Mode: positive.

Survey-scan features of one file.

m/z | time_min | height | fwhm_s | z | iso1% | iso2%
145.936 | 0.19 | 2.8e1 | 9 | - | - | -
130.967 | 0.24 | 5.1e1 | 35 | - | - | -
117.933 | 0.24 | 2.0e1 | 3 | - | - | -
143.960 | 0.25 | 2.0e1 | 10 | - | - | -
142.964 | 0.25 | 1.4e1 | 8 | - | - | -
117.937 | 0.27 | 2.6e1 | 2 | - | - | -
135.946 | 0.27 | 1.7e1 | 8 | - | - | -
118.940 | 0.30 | 1.2e1 | 10 | - | - | -
111.026 | 0.34 | 1.5e1 | 5 | - | - | -
135.946 | 0.34 | 1.4e1 | 3 | - | - | -
139.964 | 0.36 | 1.2e1 | 5 | - | - | -
135.943 | 0.44 | 1.2e1 | 7 | - | - | -
117.936 | 0.47 | 2.5e1 | 22 | - | - | -
118.942 | 0.49 | 1.7e1 | 9 | - | - | -
112.957 | 0.53 | 1.1e1 | 6 | - | - | -
158.963 | 0.56 | 5.8e1 | 6 | - | - | -
112.112 | 0.66 | 1.3e1 | 3 | - | - | -
146.164 | 0.69 | 6.0e1 | 4 | - | - | -
129.027 | 0.69 | 3.6e1 | 6 | - | - | -
123.041 | 0.70 | 3.3e1 | 4 | - | - | -
272.945 | 0.70 | 2.9e1 | 3 | - | - | -
583.885 | 0.70 | 1.8e1 | 3 | - | - | -
798.806 | 0.70 | 1.1e1 | 2 | - | - | -
296.941 | 0.71 | 5.8e1 | 4 | - | - | -
558.837 | 0.71 | 4.8e1 | 3 | - | - | -
555.850 | 0.71 | 4.4e1 | 3 | - | - | -
476.770 | 0.71 | 3.9e1 | 3 | - | - | -
450.896 | 0.71 | 3.9e1 | 3 | - | - | -
452.899 | 0.71 | 3.8e1 | 4 | - | - | -
785.805 | 0.71 | 3.8e1 | 3 | - | - | -
497.899 | 0.71 | 3.4e1 | 4 | - | - | -
117.949 | 0.71 | 3.3e1 | 3 | - | - | -
758.802 | 0.71 | 3.1e1 | 4 | - | - | -
243.014 | 0.71 | 3.1e1 | 3 | - | - | -
328.890 | 0.71 | 3.1e1 | 4 | - | - | -
753.838 | 0.71 | 2.7e1 | 3 | - | - | -
902.770 | 0.71 | 2.7e1 | 3 | - | - | -
152.038 | 0.71 | 2.7e1 | 3 | - | - | -
872.798 | 0.71 | 2.4e1 | 2 | - | - | -
110.318 | 0.71 | 2.1e1 | 2 | - | - | -
469.913 | 0.71 | 1.4e1 | 3 | - | - | -
102.020 | 0.71 | 1.2e1 | 4 | - | - | -
524.897 | 0.72 | 5.6e1 | 3 | - | - | -
411.918 | 0.72 | 5.4e1 | 4 | - | - | -
269.949 | 0.72 | 5.3e1 | 4 | - | - | -
100.025 | 0.72 | 5.2e1 | 4 | - | - | -
441.874 | 0.72 | 5.1e1 | 3 | - | - | -
525.897 | 0.72 | 4.9e1 | 3 | - | - | -
481.856 | 0.72 | 4.9e1 | 3 | - | - | -
115.988 | 0.72 | 3.9e1 | 3 | - | - | -
399.823 | 0.72 | 3.4e1 | 4 | - | - | -
453.888 | 0.72 | 3.4e1 | 3 | - | - | -
714.778 | 0.72 | 3.1e1 | 3 | - | - | -
257.936 | 0.72 | 3.1e1 | 4 | - | - | -
600.801 | 0.72 | 2.8e1 | 4 | - | - | -
149.955 | 0.72 | 2.6e1 | 3 | - | - | -
329.889 | 0.72 | 2.4e1 | 3 | - | - | -
143.959 | 0.72 | 2.2e1 | 12 | - | - | -
118.942 | 0.72 | 2.0e1 | 5 | - | - | -
788.793 | 0.72 | 2.0e1 | 4 | - | - | -
142.963 | 0.72 | 1.5e1 | 4 | - | - | -
942.777 | 0.72 | 1.3e1 | 3 | - | - | -
844.778 | 0.72 | 1.2e1 | 3 | - | - | -
613.866 | 0.73 | 5.9e1 | 3 | - | - | -
368.872 | 0.73 | 5.8e1 | 3 | - | - | -
443.867 | 0.73 | 5.0e1 | 4 | - | - | -
132.999 | 0.73 | 4.3e1 | 4 | - | - | -
528.877 | 0.73 | 4.1e1 | 3 | - | - | -
498.909 | 0.73 | 3.7e1 | 3 | - | - | -
216.911 | 0.73 | 3.6e1 | 3 | - | - | -
513.798 | 0.73 | 2.7e1 | 4 | - | - | -
156.016 | 0.73 | 2.4e1 | 3 | - | - | -
668.766 | 0.73 | 2.1e1 | 3 | - | - | -
267.930 | 0.73 | 1.9e1 | 3 | - | - | -
515.807 | 0.73 | 1.9e1 | 3 | - | - | -
398.831 | 0.73 | 1.3e1 | 3 | - | - | -
482.844 | 0.74 | 4.8e1 | 3 | - | - | -
297.943 | 0.74 | 2.6e1 | 3 | - | - | -
153.034 | 0.74 | 2.0e1 | 4 | - | - | -
105.966 | 0.74 | 1.6e1 | 3 | - | - | -
875.772 | 0.74 | 1.3e1 | 3 | - | - | -
105.003 | 0.74 | 3.7e1 | 4 | - | - | -
892.513 | 0.79 | 5.4e1 | 3 | - | - | -
176.891 | 0.84 | 3.2e1 | 5 | - | - | -
304.149 | 0.84 | 2.6e1 | 3 | - | - | -
134.046 | 0.85 | 5.6e1 | 5 | - | - | -
120.066 | 0.85 | 4.5e1 | 4 | - | - | -
298.990 | 0.85 | 3.4e1 | 2 | - | - | -
285.012 | 0.85 | 2.3e1 | 4 | - | - | -
261.038 | 0.85 | 1.7e1 | 2 | - | - | -
149.065 | 0.86 | 5.3e1 | 2 | - | - | -
118.087 | 0.88 | 4.3e1 | 3 | - | - | -
348.769 | 0.88 | 3.9e1 | 3 | - | - | -
591.037 | 0.90 | 4.6e1 | 2 | - | - | -
196.875 | 0.90 | 1.8e1 | 3 | - | - | -
304.155 | 0.90 | 2.2e1 | 3 | - | - | -
458.899 | 0.90 | 1.6e1 | 5 | - | - | -
1578.974 | 0.93 | 6.0e1 | 2 | 1 | 67 | -
264.022 | 0.93 | 5.5e1 | 7 | - | - | -
1409.423 | 0.93 | 5.3e1 | 2 | - | - | -
133.061 | 0.93 | 4.8e1 | 6 | - | - | -
204.088 | 0.93 | 3.0e1 | 4 | - | - | -
1752.534 | 0.93 | 2.6e1 | 2 | - | - | -
383.958 | 0.93 | 2.3e1 | 4 | - | - | -
152.056 | 0.94 | 5.5e1 | 2 | - | - | -
541.132 | 0.94 | 5.4e1 | 2 | - | - | -
112.050 | 0.94 | 5.4e1 | 3 | - | - | -
1049.308 | 0.94 | 5.2e1 | 3 | 1 | 55 | -
462.186 | 0.94 | 4.5e1 | 3 | - | - | -
1080.261 | 0.94 | 3.7e1 | 3 | - | - | -
448.167 | 0.94 | 3.7e1 | 4 | - | - | -
883.743 | 0.94 | 2.8e1 | 2 | - | - | -
1190.417 | 0.94 | 2.7e1 | 2 | - | - | -
115.041 | 0.94 | 2.5e1 | 5 | - | - | -
322.081 | 0.95 | 5.7e1 | 2 | - | - | -
475.173 | 0.95 | 5.6e1 | 3 | - | - | -
631.145 | 0.95 | 4.2e1 | 3 | - | - | -
381.544 | 0.95 | 4.1e1 | 3 | - | - | -
381.649 | 0.95 | 4.0e1 | 3 | - | - | -
314.085 | 0.95 | 2.5e1 | 5 | - | - | -
837.126 | 0.96 | 5.7e1 | 6 | - | - | -
396.034 | 0.96 | 5.6e1 | 9 | - | - | -
836.119 | 0.96 | 4.8e1 | 5 | - | - | -
397.045 | 0.96 | 2.2e1 | 5 | - | - | -
860.114 | 0.96 | 5.1e1 | 3 | - | - | -
874.073 | 0.96 | 4.0e1 | 3 | - | - | -
775.133 | 0.96 | 3.3e1 | 4 | - | - | -
362.994 | 0.96 | 2.5e1 | 3 | - | - | -
455.011 | 0.97 | 5.3e1 | 5 | - | - | -
519.001 | 0.97 | 5.0e1 | 5 | - | - | -
486.035 | 0.97 | 1.5e1 | 5 | - | - | -
210.942 | 0.98 | 3.6e1 | 3 | - | - | -
554.953 | 0.99 | 2.6e1 | 6 | - | - | -
433.011 | 0.99 | 1.9e1 | 7 | - | - | -
501.030 | 1.00 | 4.2e1 | 7 | - | - | -
314.971 | 1.01 | 2.4e1 | 2 | - | - | -
861.117 | 1.01 | 2.2e1 | 3 | - | - | -
212.847 | 1.01 | 2.0e1 | 3 | - | - | -
537.080 | 1.01 | 1.9e1 | 4 | - | - | -
184.072 | 1.01 | 1.4e1 | 6 | - | - | -
104.066 | 1.01 | 1.3e1 | 3 | - | - | -
495.009 | 1.03 | 3.3e1 | 7 | - | - | -
463.066 | 1.03 | 2.1e1 | 6 | - | - | -
222.941 | 1.03 | 2.0e1 | 4 | - | - | -
396.030 | 1.04 | 4.5e1 | 7 | - | - | -
261.051 | 1.04 | 2.9e1 | 10 | - | - | -
133.061 | 1.04 | 1.8e1 | 8 | - | - | -
203.049 | 1.04 | 1.7e1 | 3 | - | - | -
127.037 | 1.05 | 2.5e1 | 8 | - | - | -
739.159 | 1.05 | 2.2e1 | 4 | - | - | -
613.158 | 1.05 | 1.9e1 | 4 | - | - | -
576.099 | 1.05 | 1.9e1 | 2 | - | - | -
368.003 | 1.05 | 1.4e1 | 6 | - | - | -
275.994 | 1.06 | 3.8e1 | 13 | - | - | -
134.045 | 1.07 | 2.0e1 | 3 | - | - | -
543.125 | 1.07 | 1.7e1 | 5 | - | - | -
222.939 | 1.08 | 1.3e1 | 5 | - | - | -
169.015 | 1.10 | 2.7e1 | 5 | - | - | -
244.992 | 1.10 | 2.0e1 | 5 | - | - | -
280.945 | 1.11 | 2.3e1 | 5 | - | - | -
348.068 | 1.11 | 2.3e1 | 2 | - | - | -
285.919 | 1.12 | 1.6e1 | 4 | - | - | -
115.037 | 1.12 | 1.6e1 | 9 | - | - | -
231.969 | 1.12 | 1.6e1 | 6 | - | - | -
157.012 | 1.13 | 3.3e1 | 14 | - | - | -
227.018 | 1.13 | 2.9e1 | 3 | - | - | -
189.038 | 1.13 | 1.8e1 | 9 | - | - | -
391.959 | 1.13 | 1.6e1 | 4 | - | - | -
138.057 | 1.13 | 1.5e1 | 6 | - | - | -
219.027 | 1.13 | 1.3e1 | 5 | - | - | -
130.971 | 1.13 | 1.2e1 | 9 | - | - | -
169.012 | 1.14 | 3.8e1 | 8 | - | - | -
322.968 | 1.14 | 2.6e1 | 6 | - | - | -
205.952 | 1.14 | 2.1e1 | 8 | - | - | -
277.030 | 1.16 | 4.2e1 | 4 | - | - | -
231.966 | 1.16 | 1.5e1 | 6 | - | - | -
368.999 | 1.17 | 1.2e1 | 5 | - | - | -
394.985 | 1.18 | 1.3e1 | 5 | - | - | -
543.123 | 1.18 | 4.9e1 | 3 | - | - | -
138.052 | 1.19 | 1.6e1 | 6 | - | - | -
147.076 | 1.21 | 2.6e1 | 11 | - | - | -
189.036 | 1.21 | 1.8e1 | 6 | - | - | -
362.991 | 1.22 | 3.3e1 | 5 | - | - | -
141.963 | 1.22 | 2.5e1 | 10 | - | - | -
227.013 | 1.22 | 2.0e1 | 5 | - | - | -
130.967 | 1.22 | 1.8e1 | 7 | - | - | -
127.041 | 1.22 | 1.6e1 | 6 | - | - | -
259.966 | 1.22 | 1.4e1 | 4 | - | - | -
152.056 | 1.22 | 1.1e1 | 3 | - | - | -
383.081 | 1.25 | 3.1e1 | 5 | - | - | -
265.014 | 1.29 | 1.5e1 | 7 | - | - | -
245.108 | 1.29 | 1.4e1 | 4 | - | - | -
145.964 | 1.29 | 1.8e1 | 4 | - | - | -
174.077 | 1.29 | 1.1e1 | 5 | - | - | -
127.034 | 1.30 | 1.3e1 | 3 | - | - | -
115.037 | 1.32 | 1.9e1 | 6 | - | - | -
136.061 | 1.33 | 6.1e1 | 3 | - | - | -
386.027 | 1.33 | 3.0e1 | 3 | - | - | -
115.040 | 1.33 | 2.4e1 | 7 | - | - | -
233.117 | 1.33 | 2.1e1 | 3 | - | - | -
